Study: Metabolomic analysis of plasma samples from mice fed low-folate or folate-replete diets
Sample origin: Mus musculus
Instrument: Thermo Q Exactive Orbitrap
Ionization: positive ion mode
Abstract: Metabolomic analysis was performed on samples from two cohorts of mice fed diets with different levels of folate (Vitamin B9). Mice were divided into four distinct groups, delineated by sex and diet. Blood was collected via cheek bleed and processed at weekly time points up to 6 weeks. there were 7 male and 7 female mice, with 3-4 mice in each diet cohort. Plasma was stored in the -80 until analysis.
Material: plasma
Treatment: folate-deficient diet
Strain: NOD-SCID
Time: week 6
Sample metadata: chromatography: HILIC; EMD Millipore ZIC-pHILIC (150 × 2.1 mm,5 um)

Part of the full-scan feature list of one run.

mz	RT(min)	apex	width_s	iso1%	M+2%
114.128	3.52	1.3e5	23	-	-
371.315	3.52	1.2e5	102	-	-
186.096	3.52	1.0e5	24	-	-
212.081	3.52	1.0e5	7	-	-
157.076	3.52	9.4e4	8	-	-
112.051	3.54	4.9e5	18	-	-
160.133	3.54	2.8e5	23	-	-
181.134	3.54	2.2e5	35	-	-
453.239	3.54	1.6e5	62	-	-
143.082	3.54	1.5e5	50	-	-
161.096	3.54	1.0e5	87	-	-
263.103	3.56	5.1e5	24	-	-
109.032	3.56	2.2e5	11	-	-
90.066	3.56	9.0e4	13	-	-
212.105	3.58	2.6e5	22	-	-
253.118	3.58	1.1e5	45	-	-
151.112	3.58	1.0e5	30	-	-
286.103	3.60	5.7e5	20	-	-
113.035	3.60	1.7e5	14	-	-
135.144	3.60	1.5e5	8	-	-
367.159	3.60	1.3e5	34	-	-
287.160	3.60	1.3e5	34	-	-
251.000	3.60	1.3e5	44	-	-
135.109	3.60	1.1e5	11	-	-
85.076	3.62	5.4e5	6	-	-
142.086	3.62	3.4e5	55	-	-
113.071	3.62	2.8e5	23	-	-
396.916	3.62	1.4e5	71	-	-
308.085	3.62	1.3e5	20	-	-
86.096	3.62	9.4e4	26	-	-
204.123	3.64	7.4e5	30	-	-
427.117	3.64	7.1e5	32	-	-
377.145	3.64	3.5e5	26	-	-
127.050	3.64	9.5e4	63	-	-
121.040	3.66	3.4e5	18	-	-
405.199	3.66	2.1e5	79	-	-
205.118	3.68	7.1e5	17	-	-
160.097	3.68	3.0e5	20	-	-
415.132	3.68	1.8e5	42	-	-
84.396	3.68	1.5e5	8	-	-
